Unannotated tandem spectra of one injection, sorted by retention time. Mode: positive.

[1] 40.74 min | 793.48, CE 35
350.37:100 518.21:58 551.42:67 567.43:94 613.41:44 631.37:48 656.16:65 681.61:58 775.05:50 775.75:45

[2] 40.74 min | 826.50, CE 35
275.21:10 430.25:11 533.21:19 534.22:23 664.37:14 686.56:12 726.22:34 752.62:10 807.61:26 808.51:100

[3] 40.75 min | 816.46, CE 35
505.25:100 506.20:27 523.21:16 524.30:4 533.23:10 534.18:3 551.26:42 552.30:11 653.29:3 745.30:4

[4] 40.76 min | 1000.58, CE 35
383.48:72 674.56:50 702.98:47 707.13:47 771.60:93 785.32:80 881.42:62 883.49:100 981.51:74 983.05:66

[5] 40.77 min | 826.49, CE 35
533.20:26 534.28:10 664.46:28 695.80:33 726.34:15 752.52:29 795.07:10 807.22:23 807.88:66 808.49:100

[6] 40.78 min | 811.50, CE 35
666.00:14 679.73:18 680.46:48 722.66:11 736.64:100 737.58:30 788.04:13 788.96:10 793.28:7 801.84:6

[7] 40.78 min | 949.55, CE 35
543.10:17 592.04:31 594.13:17 607.65:21 624.60:22 723.10:24 787.34:100 805.35:24 815.52:28 931.34:20

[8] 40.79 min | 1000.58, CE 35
662.44:48 711.11:60 785.43:64 798.17:50 813.60:46 827.65:55 830.07:54 836.72:75 897.16:56 939.33:100

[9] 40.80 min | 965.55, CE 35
293.00:20 623.33:68 641.33:100 653.26:16 655.29:19 715.41:27 803.08:70 803.78:16 891.47:23 907.47:16

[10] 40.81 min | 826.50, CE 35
532.12:18 533.30:9 642.47:7 682.12:12 695.23:12 695.93:11 726.25:29 752.09:11 807.26:30 808.49:100

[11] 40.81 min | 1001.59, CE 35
502.19:46 518.66:96 623.41:54 709.17:100 729.49:52 827.60:65 829.47:58 839.43:66 906.22:55 985.30:73

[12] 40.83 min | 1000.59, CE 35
502.26:100 517.36:64 543.22:57 623.38:52 695.35:54 704.39:40 709.44:47 726.31:46 982.43:53 985.43:43

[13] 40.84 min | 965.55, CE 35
293.11:16 551.33:14 623.37:100 641.42:62 655.46:22 749.23:11 785.55:29 803.39:59 849.42:17 852.81:17

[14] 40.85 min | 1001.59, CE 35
349.27:25 389.54:20 535.29:20 566.85:43 709.16:100 825.38:20 827.59:32 839.28:54 943.42:20 983.64:67

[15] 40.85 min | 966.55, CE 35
623.44:21 624.40:100 642.25:68 740.42:20 749.36:38 786.25:20 803.67:19 804.44:47 852.58:74 880.48:28

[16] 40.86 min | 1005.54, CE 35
695.35:12 713.31:14 843.46:5 907.46:5 919.38:100 987.50:22

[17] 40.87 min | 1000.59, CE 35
502.22:86 509.26:59 604.40:60 641.34:53 673.24:72 709.44:100 740.25:50 775.42:75 804.18:54 982.24:53

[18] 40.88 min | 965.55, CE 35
349.50:19 605.39:26 623.20:100 641.49:97 659.46:18 749.31:15 785.54:26 803.39:49 831.43:36 947.55:15

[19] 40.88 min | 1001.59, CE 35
445.16:48 502.97:51 621.23:53 709.32:100 808.07:36 825.35:35 827.49:37 839.51:75 920.44:52 945.17:46

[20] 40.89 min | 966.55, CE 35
293.06:21 541.21:52 610.82:20 623.33:33 624.42:100 642.23:37 740.52:34 804.53:56 852.38:81 880.49:73

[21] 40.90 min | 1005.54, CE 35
695.35:10 713.31:14 843.45:4 907.38:5 919.38:100 987.45:23

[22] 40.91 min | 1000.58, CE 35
500.05:47 571.26:52 590.54:35 709.25:58 719.58:49 777.44:47 838.29:54 839.31:100 913.44:38 956.52:33

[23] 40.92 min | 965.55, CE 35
349.22:35 543.15:15 568.37:21 605.50:16 623.33:100 641.21:40 749.37:22 785.44:23 803.41:77 919.73:17

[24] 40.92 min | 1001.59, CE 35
505.34:27 533.38:31 543.41:56 578.98:24 607.53:33 623.26:96 709.33:100 827.48:42 829.56:37 839.15:38

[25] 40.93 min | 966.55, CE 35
349.09:21 623.26:26 624.51:61 641.87:54 804.47:36 852.47:100 862.46:19 880.57:27 935.95:29 948.55:26

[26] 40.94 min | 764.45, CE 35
275.21:8 293.21:5 623.31:100 746.42:4

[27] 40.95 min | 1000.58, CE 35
356.26:38 493.22:44 546.22:39 640.30:71 658.49:51 719.12:57 838.74:58 896.52:100 918.76:69 981.73:36

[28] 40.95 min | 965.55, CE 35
293.23:20 349.08:16 444.06:19 565.28:14 605.44:22 623.44:74 641.32:59 785.35:37 803.28:100 947.48:18

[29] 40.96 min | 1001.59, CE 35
325.98:51 331.28:41 637.19:41 645.70:50 659.40:65 660.59:46 709.38:100 825.32:83 839.45:81 868.63:44

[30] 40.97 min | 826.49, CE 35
416.43:6 429.90:9 534.35:8 712.34:8 726.34:100 738.50:5 751.88:7 752.83:5 807.70:10 808.37:49

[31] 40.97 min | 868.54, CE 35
350.48:15 555.48:16 593.23:16 705.37:20 721.18:21 781.89:17 787.22:100 808.37:30 809.39:19 830.36:20

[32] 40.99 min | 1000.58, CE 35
509.85:28 565.44:27 639.14:40 640.16:100 656.39:26 658.12:30 709.13:46 784.72:22 845.03:22 982.46:22

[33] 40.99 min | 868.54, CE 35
575.41:35 627.21:25 638.79:25 683.53:26 688.52:49 696.53:32 705.59:75 764.32:26 809.60:100 850.13:41

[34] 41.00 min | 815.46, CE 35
397.23:3 453.30:3 505.20:8 523.23:100 524.28:3 533.25:66 551.32:3 653.53:5 687.47:3 745.34:6

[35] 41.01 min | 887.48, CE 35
348.40:10 533.30:100 563.00:12 568.02:13 592.42:13 595.29:71 596.43:11 691.47:12 841.47:18 859.31:24

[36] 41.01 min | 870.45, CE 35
331.45:21 337.97:21 445.20:100 494.32:24 529.21:21 533.42:21 588.42:29 656.64:22 708.76:31 852.47:48

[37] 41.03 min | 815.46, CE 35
453.23:2 505.25:4 523.18:100 524.17:4 533.26:65 653.34:5 745.32:5

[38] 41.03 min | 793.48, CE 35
281.33:26 569.35:42 621.34:29 631.18:58 675.29:29 681.53:33 695.26:26 707.27:29 757.62:27 775.22:100

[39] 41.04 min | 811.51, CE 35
505.27:22 547.28:8 666.06:11 680.10:48 681.01:9 722.97:10 736.59:100 737.49:20 787.90:10 788.56:11

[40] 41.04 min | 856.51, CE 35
403.22:11 533.31:100 534.39:37 565.18:66 639.57:12 653.23:10 694.62:13 772.42:23 787.28:18 838.63:10

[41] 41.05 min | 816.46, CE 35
397.25:2 453.20:3 505.23:3 523.23:100 524.24:33 533.24:56 534.23:21 653.36:3 745.26:4 746.35:4

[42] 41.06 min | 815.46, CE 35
397.28:3 505.35:3 523.17:100 524.20:4 533.29:61 653.43:4 687.34:2 689.32:2 745.36:5

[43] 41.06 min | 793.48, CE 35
349.36:52 449.15:45 467.33:38 490.79:87 556.59:53 591.03:43 613.56:39 631.36:100 770.52:92 775.12:75

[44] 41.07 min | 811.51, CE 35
505.31:14 666.07:15 679.75:30 680.48:31 722.24:6 722.95:11 736.58:100 737.47:18 788.04:20 802.05:7

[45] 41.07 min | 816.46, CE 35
397.11:2 453.16:2 505.28:3 523.20:100 524.31:28 533.25:58 534.21:18 653.30:3 745.35:4 746.41:2

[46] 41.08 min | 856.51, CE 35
510.10:14 531.50:23 533.34:100 564.16:21 565.31:99 668.41:18 694.18:42 782.23:14 835.25:17 838.49:23

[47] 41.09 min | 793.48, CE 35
390.22:42 416.40:55 467.50:47 483.25:100 491.24:63 519.10:60 631.37:36 695.36:50 711.80:79 775.37:75

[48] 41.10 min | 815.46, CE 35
453.15:2 505.26:2 523.18:100 524.25:3 533.22:62 534.21:3 653.42:4 687.35:3 689.39:3 745.27:5

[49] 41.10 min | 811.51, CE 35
505.23:17 547.29:6 666.21:13 679.69:5 680.35:42 722.85:16 728.46:5 736.87:100 788.33:16 793.61:11

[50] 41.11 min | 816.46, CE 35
397.32:2 505.27:4 523.21:100 524.20:30 533.20:58 534.21:19 653.36:3 745.33:3 746.36:2

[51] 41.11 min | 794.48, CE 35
335.06:32 395.46:72 498.28:46 503.47:36 543.29:87 596.49:29 614.06:27 751.58:41 758.34:100 776.20:55

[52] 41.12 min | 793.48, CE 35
457.33:52 467.49:94 485.42:45 491.14:68 541.60:74 553.46:78 576.94:49 631.26:100 673.18:72 761.36:44

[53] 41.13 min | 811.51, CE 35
505.27:5 666.13:13 680.33:58 722.83:14 736.72:100 737.42:25 787.99:4 788.60:16 794.04:6 802.16:5

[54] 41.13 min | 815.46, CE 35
397.27:3 453.19:3 505.26:4 523.24:100 533.27:58 551.19:3 653.43:4 689.45:2 745.36:5

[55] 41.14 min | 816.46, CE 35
453.23:3 505.27:4 523.24:100 524.25:23 533.23:57 534.18:15 551.26:2 653.40:3 745.30:4 746.34:2

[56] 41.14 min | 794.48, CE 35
335.01:100 399.60:43 485.69:24 505.51:40 543.17:47 613.71:54 675.65:82 708.13:30 740.18:28 782.59:46

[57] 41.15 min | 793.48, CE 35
275.33:30 471.36:67 473.03:21 485.17:24 491.32:75 569.27:32 663.63:34 732.61:29 774.82:25 783.86:100

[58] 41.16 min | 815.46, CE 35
305.23:2 453.15:3 505.29:7 523.20:100 524.32:2 533.22:64 534.23:2 551.29:2 653.44:4 745.36:4

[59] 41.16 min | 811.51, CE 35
666.33:17 680.15:56 680.93:14 722.95:18 728.12:8 736.75:100 737.44:26 788.24:18 793.57:11 801.96:7

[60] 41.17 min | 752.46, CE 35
218.16:23 386.15:22 425.26:42 526.10:17 561.60:29 579.36:26 590.39:18 606.50:82 722.30:100 734.67:36

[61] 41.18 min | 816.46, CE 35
453.19:4 505.24:7 506.27:3 523.22:100 524.22:48 533.28:54 534.27:30 653.39:3 745.35:3 746.40:4

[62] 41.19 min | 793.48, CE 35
330.73:46 349.23:57 467.04:100 483.23:47 555.45:50 595.14:83 631.31:91 705.60:55 775.13:73 784.02:87

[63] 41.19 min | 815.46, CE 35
397.29:3 505.23:8 523.22:100 524.19:3 533.26:60 551.23:4 653.34:4 687.38:3 745.30:4

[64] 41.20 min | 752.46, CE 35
359.85:36 405.13:47 422.25:44 439.52:50 476.98:48 533.55:65 565.52:41 568.35:23 576.11:44 632.86:100

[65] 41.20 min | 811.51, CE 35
666.22:15 680.11:52 680.99:7 722.73:16 723.46:6 736.64:100 737.46:22 788.18:22 793.63:8 802.09:8

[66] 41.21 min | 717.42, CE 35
269.31:22 275.22:58 293.34:23 349.33:95 555.40:100 573.44:31 617.28:37 635.28:74 681.35:45 699.36:88

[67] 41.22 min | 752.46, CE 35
277.13:58 403.42:33 427.79:58 494.43:24 616.31:77 632.31:25 681.36:50 692.79:17 734.25:23 735.10:100

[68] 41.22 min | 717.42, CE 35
257.14:15 275.34:32 349.29:26 555.25:35 555.87:11 568.96:48 607.46:29 617.45:12 635.41:50 699.41:100

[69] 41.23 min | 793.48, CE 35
407.55:56 469.59:62 481.25:81 498.91:48 539.31:77 553.08:84 567.32:100 612.94:53 711.79:95 773.26:85

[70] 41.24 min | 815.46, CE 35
397.23:2 453.17:2 505.18:13 523.23:100 524.30:3 533.27:58 534.28:2 551.31:5 653.36:3 745.43:6

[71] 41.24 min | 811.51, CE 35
666.42:14 680.14:55 680.88:12 722.66:12 723.50:5 736.77:100 737.48:31 788.40:27 793.63:7 801.88:7

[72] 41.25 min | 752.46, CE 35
387.66:27 428.56:38 436.18:33 473.35:34 570.58:78 621.36:47 665.87:100 684.34:28 692.40:32 752.61:35

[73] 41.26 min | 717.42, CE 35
275.32:38 293.36:28 349.30:58 555.27:71 569.39:48 617.38:28 635.42:93 653.32:22 681.19:43 699.32:100

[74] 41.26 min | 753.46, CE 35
417.07:46 445.34:32 467.31:33 473.30:45 489.41:39 573.35:46 637.41:100 663.09:43 693.67:60 735.51:32

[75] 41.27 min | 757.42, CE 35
465.20:100 466.33:2 533.33:68 534.38:2 595.39:4

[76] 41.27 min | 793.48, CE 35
348.83:62 388.42:64 467.33:66 491.24:54 567.24:53 597.93:49 637.86:60 756.76:100 773.12:41 775.32:42

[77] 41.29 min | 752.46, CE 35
282.91:55 407.37:51 510.41:86 555.53:100 567.44:66 608.30:50 695.23:98 708.96:56 716.67:66 735.68:62

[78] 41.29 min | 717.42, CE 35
275.22:45 293.22:37 349.28:64 555.34:46 569.23:45 573.35:28 617.43:45 635.41:93 681.24:37 699.24:100

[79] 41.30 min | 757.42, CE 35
465.19:100 466.33:2 533.23:62 534.40:2 595.43:3

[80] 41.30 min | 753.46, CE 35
405.32:56 475.13:38 477.15:38 531.62:23 637.32:100 647.17:33 681.41:29 705.32:28 718.15:32 735.42:76

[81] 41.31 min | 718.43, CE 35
275.05:24 349.32:39 350.35:34 556.42:68 570.40:33 618.28:30 636.40:69 664.28:24 682.29:36 700.36:100

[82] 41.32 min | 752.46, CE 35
538.27:21 554.96:28 565.63:23 590.53:17 615.43:20 632.39:23 633.45:17 695.13:18 717.07:100 734.52:47

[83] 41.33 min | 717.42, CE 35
275.24:29 293.07:28 329.27:25 349.22:43 555.37:50 573.44:25 635.30:35 681.36:53 698.71:29 699.47:100

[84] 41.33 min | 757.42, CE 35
465.19:100 466.11:3 533.24:67 595.42:3

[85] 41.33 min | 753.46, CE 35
242.74:22 307.68:20 429.06:27 473.17:84 475.21:33 499.24:19 531.14:20 637.38:100 718.08:35 735.29:37

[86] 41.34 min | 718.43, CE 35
275.09:34 349.27:34 421.45:18 556.37:81 570.31:60 574.02:21 618.29:46 636.42:95 682.21:50 700.28:100

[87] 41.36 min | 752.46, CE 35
385.24:16 427.32:30 537.32:15 555.24:15 564.95:20 568.50:12 570.60:10 635.60:21 679.36:11 717.15:100

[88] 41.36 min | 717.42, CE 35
275.26:28 349.14:46 555.32:54 561.44:47 567.40:24 617.36:45 635.49:73 653.02:32 681.09:24 699.41:100

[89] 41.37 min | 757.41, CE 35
465.15:100 466.05:3 533.19:65 534.17:2 595.41:4

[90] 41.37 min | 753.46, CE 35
359.27:15 388.20:14 451.30:10 473.34:67 487.47:10 502.64:9 567.56:9 637.28:100 703.65:31 735.53:27

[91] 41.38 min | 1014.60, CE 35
349.50:60 570.57:100 623.58:72 631.19:58 685.35:76 803.01:51 858.84:79 894.85:71 995.06:78 995.68:60

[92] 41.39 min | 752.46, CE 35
469.52:23 555.35:65 565.26:53 569.35:39 573.17:75 632.39:25 639.47:28 717.00:100 733.45:23 734.94:23

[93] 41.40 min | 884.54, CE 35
349.18:34 503.26:43 533.28:51 655.35:52 687.43:100 704.90:72 742.26:71 838.21:74 865.41:35 866.58:67

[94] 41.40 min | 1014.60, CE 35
557.45:84 617.85:68 623.39:63 655.20:61 721.30:100 851.62:99 853.63:71 927.38:99 970.01:66 995.36:79

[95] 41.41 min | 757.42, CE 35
465.20:100 466.28:2 533.24:69 534.40:3 595.39:5

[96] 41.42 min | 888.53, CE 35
453.19:21 453.81:20 455.30:35 533.25:100 549.18:27 595.17:20 597.30:25 727.54:33 805.50:21 871.30:35

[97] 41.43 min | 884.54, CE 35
349.29:27 539.42:28 583.38:30 639.10:61 687.25:100 705.13:25 763.78:21 764.83:21 848.32:42 865.43:40

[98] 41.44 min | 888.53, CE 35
453.38:30 454.08:37 457.36:25 533.23:100 549.27:31 581.24:29 595.12:25 597.18:27 659.29:47 805.34:23

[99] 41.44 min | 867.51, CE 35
455.32:41 533.23:41 541.19:40 543.24:80 687.40:49 705.02:47 737.34:50 781.34:65 792.59:47 849.61:100

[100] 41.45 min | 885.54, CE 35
356.32:58 545.44:53 553.07:69 553.79:79 593.29:79 625.19:48 659.56:57 795.87:57 867.45:100 868.72:51

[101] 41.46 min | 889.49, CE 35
523.17:25 533.20:44 592.18:44 607.32:39 675.31:29 676.33:25 717.43:100 803.36:26 857.37:28 871.44:72

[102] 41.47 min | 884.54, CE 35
357.17:37 540.55:37 567.32:60 630.42:35 669.26:58 705.02:100 718.53:58 743.92:34 815.28:57 866.30:47

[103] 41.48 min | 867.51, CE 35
431.20:52 469.39:47 671.63:40 681.34:54 684.34:46 705.42:100 781.48:71 801.17:45 831.47:42 849.35:56

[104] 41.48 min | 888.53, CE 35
453.14:57 453.96:32 533.26:100 534.34:28 549.20:39 595.35:31 597.20:92 727.38:38 805.38:37 871.51:49

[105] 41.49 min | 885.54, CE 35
549.24:95 553.33:77 561.24:78 567.25:78 609.47:100 640.46:67 655.11:91 667.35:83 841.58:69 860.13:86

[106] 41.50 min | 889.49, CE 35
533.32:47 592.24:41 607.24:58 675.28:31 676.32:33 693.33:24 717.37:100 803.40:26 857.51:28 871.42:57

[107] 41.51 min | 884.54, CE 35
503.74:39 504.64:39 525.40:57 539.29:67 567.47:67 639.46:70 668.38:49 785.41:46 797.37:48 866.33:100

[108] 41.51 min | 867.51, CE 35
331.36:42 432.49:48 453.44:46 543.35:51 637.40:46 689.19:47 705.33:88 736.50:100 781.45:49 849.47:79

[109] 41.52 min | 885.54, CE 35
453.84:43 526.40:40 534.24:42 553.68:65 638.22:42 641.19:43 656.68:69 816.36:42 858.69:94 867.31:100

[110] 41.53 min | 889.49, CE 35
533.34:46 592.34:35 607.32:45 675.37:28 676.30:23 693.33:26 717.31:100 803.52:25 857.46:31 871.37:62

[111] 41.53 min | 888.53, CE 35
453.51:42 533.27:100 549.30:20 581.20:16 595.19:28 597.25:39 727.49:18 741.21:13 805.33:17 871.41:31

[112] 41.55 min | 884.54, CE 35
503.37:37 525.20:88 539.25:55 567.34:38 639.28:100 667.42:61 668.23:42 721.41:39 865.50:47 866.38:46

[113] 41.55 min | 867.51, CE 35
401.30:26 575.35:30 605.45:24 663.37:27 705.38:41 709.48:39 737.42:24 793.48:43 831.32:56 849.40:100

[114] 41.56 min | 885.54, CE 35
525.39:39 533.25:33 534.33:49 541.32:41 593.16:35 617.50:40 641.22:62 723.65:49 799.48:35 867.59:100

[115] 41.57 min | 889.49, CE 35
523.18:22 533.37:51 592.20:49 607.20:57 675.31:29 693.45:30 717.33:100 803.42:28 857.45:45 871.41:63

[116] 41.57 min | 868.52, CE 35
383.32:62 461.79:70 493.22:45 580.65:100 689.48:60 706.03:82 750.54:43 755.30:45 832.50:43 850.33:90

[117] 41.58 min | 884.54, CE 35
525.25:84 539.24:45 567.48:61 639.35:96 640.33:34 667.39:100 668.58:35 682.25:41 865.51:52 866.36:30

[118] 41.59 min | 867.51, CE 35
648.37:46 689.36:53 695.53:61 712.01:45 779.63:50 781.38:58 793.13:85 829.27:48 831.36:83 849.60:100

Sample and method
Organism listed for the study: Arabidopsis thaliana
Acquired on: LTQ-FT (Thermo Fisher Scientific)
This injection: isolate: KDRI2022_SE20_AT0001; tissue: leaf; genotype: wild-type; organism: Arabidopsis thaliana
Data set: Arabidopsis thaliana leaf metabolite analysis for a software test
